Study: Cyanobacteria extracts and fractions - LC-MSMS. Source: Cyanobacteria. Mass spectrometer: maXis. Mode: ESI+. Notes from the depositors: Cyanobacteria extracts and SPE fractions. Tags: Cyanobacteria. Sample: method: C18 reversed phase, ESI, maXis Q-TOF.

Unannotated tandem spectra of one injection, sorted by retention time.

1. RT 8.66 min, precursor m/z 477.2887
strong (>30%): 253.028 309.095 365.160
medium (5-30%): 91.024 147.093 176.991 184.869 185.870 242.834 254.880 255.034 271.040 272.043 310.097 339.186 346.773 383.184 475.289

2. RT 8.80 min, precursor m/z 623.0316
strong (>30%): 477.986 540.004 623.032
medium (5-30%): 331.942 351.949 393.964 413.971 415.966 455.983 457.980 475.989 478.982 541.005 558.015
weak (<5%): 269.924 287.937 289.931 353.945 559.018

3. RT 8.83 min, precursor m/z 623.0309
strong (>30%): 477.986 540.004 558.015 623.031
medium (5-30%): 331.942 351.951 393.963 413.972 415.966 455.983 457.980 475.989 541.005
weak (<5%): 287.936 289.931 311.937 329.948 353.947 478.981 559.017

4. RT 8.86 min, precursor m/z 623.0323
strong (>30%): 477.984 540.004 623.031
medium (5-30%): 269.923 287.935 289.929 331.944 351.950 393.963 413.969 415.966 455.983 457.977 475.989 541.009 558.013
weak (<5%): 125.968 245.922 290.914 291.925 373.958 395.959 478.986

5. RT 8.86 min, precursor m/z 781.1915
strong (>30%): 781.190
medium (5-30%): 284.804
weak (<5%): 90.950 107.940 158.943 190.881 216.906 223.049 225.034 245.132 252.861 281.041 285.808 299.056 300.054 301.048 342.766 352.783 355.059 356.060 357.058 358.050 359.020 369.782 371.093 400.726 429.081 446.114 446.709 547.641 779.318

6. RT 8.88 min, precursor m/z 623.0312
strong (>30%): 477.985 540.003 623.031
medium (5-30%): 289.931 331.943 351.950 393.963 413.971 415.966 455.982 457.979 475.989 541.005 558.013
weak (<5%): 287.935 333.937 373.957 478.986

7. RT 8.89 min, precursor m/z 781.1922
strong (>30%): 781.187
medium (5-30%): 184.868 284.799 342.761 352.796 353.790 355.177 400.725 779.531
weak (<5%): 216.904 226.942 343.210

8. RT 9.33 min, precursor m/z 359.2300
strong (>30%): 359.231
medium (5-30%): 106.014 107.938 168.871 184.868 357.197 357.252

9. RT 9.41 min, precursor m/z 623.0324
strong (>30%): 477.985 540.004 623.032
medium (5-30%): 331.941 351.952 353.947 393.964 413.973 415.965 455.982 475.987 541.003 558.011
weak (<5%): 290.915 457.976

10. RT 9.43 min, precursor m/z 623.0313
strong (>30%): 540.004 623.031
medium (5-30%): 331.945 351.951 393.965 413.971 415.966 455.984 475.990 477.984 541.006 558.014
weak (<5%): 216.906 289.930 291.925 333.940 395.958 457.980 559.015

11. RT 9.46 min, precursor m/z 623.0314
strong (>30%): 540.003 623.032
medium (5-30%): 331.943 393.961 413.970 415.965 455.979 457.977 475.987 477.984 541.006 558.017
weak (<5%): 125.968 216.907 289.929 329.947 351.949 411.973 559.017

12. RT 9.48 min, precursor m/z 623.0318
strong (>30%): 540.004 623.031
medium (5-30%): 289.931 331.946 351.954 353.950 393.965 413.974 415.965 455.984 475.990 477.985 541.004 558.013
weak (<5%): 158.939 290.915 411.971 457.977 478.986

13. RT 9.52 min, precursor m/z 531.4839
strong (>30%): 158.943 531.484
medium (5-30%): 90.947 200.936 226.935
weak (<5%): 107.940 156.964 184.959 251.110 283.099 471.788

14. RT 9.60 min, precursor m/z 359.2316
strong (>30%): 359.232
medium (5-30%): 90.948 110.979 132.961 146.980 158.942 171.095 184.869 190.879

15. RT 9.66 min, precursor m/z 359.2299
strong (>30%): 359.230
medium (5-30%): 90.948 107.940 132.959 158.941 184.870 190.879 226.933 357.196 357.256

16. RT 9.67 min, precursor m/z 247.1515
strong (>30%): 124.061
medium (5-30%): 80.918 107.033 135.945 148.064 162.083 165.091

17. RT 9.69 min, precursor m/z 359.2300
strong (>30%): 359.232
medium (5-30%): 90.949 158.941 184.872 242.834 357.196
weak (<5%): 74.064

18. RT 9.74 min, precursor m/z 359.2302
strong (>30%): 359.231
medium (5-30%): 90.948 132.960 158.942 190.880 315.133 357.169 357.209

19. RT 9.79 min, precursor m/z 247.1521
strong (>30%): 124.062
medium (5-30%): 125.064 135.947 145.940 148.065 165.092

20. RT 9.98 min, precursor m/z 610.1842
strong (>30%): 200.934 239.078 355.058
medium (5-30%): 64.944 90.946 132.966 149.023 158.940 167.032 221.067 222.069 225.026 226.934 268.946 269.970 281.039 282.265 284.998 286.004 299.049 299.294 300.052 301.050 306.882 310.295 327.325 336.916 356.058 357.068 400.980 418.993 567.577 607.275
weak (<5%): 266.977 268.923 415.023

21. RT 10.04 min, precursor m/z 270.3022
strong (>30%): 270.301
medium (5-30%): 97.073 186.203 204.042 226.236
weak (<5%): 184.183 187.205 268.249

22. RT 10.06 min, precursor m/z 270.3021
strong (>30%): 270.302
medium (5-30%): 184.192 186.202 187.207 226.237 230.121
weak (<5%): 83.057 100.080 114.101 204.040

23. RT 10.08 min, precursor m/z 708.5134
strong (>30%): 495.262 551.326 552.331 607.392 608.394 663.454 664.461
medium (5-30%): 200.934 439.198 440.204 496.265 497.275 665.464
weak (<5%): 184.868 216.902 226.936 336.924 553.334 609.400

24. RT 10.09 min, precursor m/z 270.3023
strong (>30%): 186.201 270.302
medium (5-30%): 102.100 204.041 226.236
weak (<5%): 83.056 132.961 187.205 230.123 268.250

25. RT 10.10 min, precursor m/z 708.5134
strong (>30%): 495.262 551.326 552.330 607.390 608.393 663.454 664.459
medium (5-30%): 439.198 496.266 553.331 609.392 665.458
weak (<5%): 158.943 200.934 226.934 383.129 440.201 497.267

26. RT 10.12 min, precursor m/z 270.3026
strong (>30%): 270.302
medium (5-30%): 102.102 186.201 204.043 226.238
weak (<5%): 172.068 184.187 187.211

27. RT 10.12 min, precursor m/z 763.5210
strong (>30%): 101.043 226.936
medium (5-30%): 158.942 216.906
weak (<5%): 90.947 100.085 102.046 200.936 204.044 218.900 254.971 268.986 302.975 322.951 339.181 362.916 424.954 559.517 664.325

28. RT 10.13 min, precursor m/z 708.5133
strong (>30%): 495.262 551.326 552.330 607.390 608.394 663.454 664.458
medium (5-30%): 439.198 496.266 497.271 553.331 609.398 665.461
weak (<5%): 200.933 383.134 440.202

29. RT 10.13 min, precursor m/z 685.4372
strong (>30%): 685.437

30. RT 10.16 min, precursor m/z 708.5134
strong (>30%): 495.263 496.266 551.327 552.331 607.391 608.394 663.455 664.458
medium (5-30%): 439.198 553.332 609.397 665.463
weak (<5%): 200.934 383.129 440.201 497.270

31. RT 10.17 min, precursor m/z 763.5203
strong (>30%): 101.043 158.941 226.935
medium (5-30%): 90.945 102.099 170.006 200.933 216.903 218.905 227.937 294.925 362.914 437.186 559.521
weak (<5%): 102.049 148.962 242.918 284.892 286.986 324.980 352.896 761.574

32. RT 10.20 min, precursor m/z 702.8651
strong (>30%): 226.934
medium (5-30%): 90.947 158.941 227.940 362.916 439.208 495.260 551.327 607.391 663.453
weak (<5%): 146.983 159.944 178.883 184.960 186.979 205.026 216.903 233.182 294.924 299.115 318.928 328.992 430.910 465.007

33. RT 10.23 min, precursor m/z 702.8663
strong (>30%): 158.942 226.934
medium (5-30%): 90.948 200.934 294.924 362.921 430.909 495.261 551.323 607.385 663.453
weak (<5%): 80.918 156.963 227.938 228.944 228.987 264.969 330.981 360.875 437.180 543.120 635.130 699.573

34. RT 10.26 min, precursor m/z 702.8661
strong (>30%): 226.935
medium (5-30%): 158.943 227.938 294.930 362.918 439.201 495.264 551.323 607.392
weak (<5%): 90.947 132.963 170.010 184.872 200.845 200.936 216.903 314.953 389.120 430.902 559.515 566.996 663.452 700.594

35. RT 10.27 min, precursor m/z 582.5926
strong (>30%): 282.267 299.294
medium (5-30%): 281.282 283.270 300.298 537.534 538.538
weak (<5%): 158.943

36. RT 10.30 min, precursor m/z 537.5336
strong (>30%): 282.267
medium (5-30%): 281.282 283.270 299.293
weak (<5%): 200.933 284.274 300.300 537.532

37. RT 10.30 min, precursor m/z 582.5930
strong (>30%): 282.266 299.294
medium (5-30%): 281.282 283.268 300.296 537.533 538.536
weak (<5%): 158.944 284.271 539.538

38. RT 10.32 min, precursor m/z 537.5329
strong (>30%): 282.267
medium (5-30%): 200.933 281.284 283.271 299.292
weak (<5%): 158.944 300.295 537.527

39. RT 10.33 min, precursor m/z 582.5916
strong (>30%): 282.266 299.295
medium (5-30%): 158.943 226.936 281.281 283.266 537.533 538.544
weak (<5%): 90.945 284.272 300.291

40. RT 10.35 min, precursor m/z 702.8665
strong (>30%): 226.935
medium (5-30%): 90.948 158.942 227.941 294.926 362.915 430.904 551.329
weak (<5%): 159.942 200.935 216.903 228.939 230.972 231.086 268.945 312.912 363.064 495.260 607.388 699.530
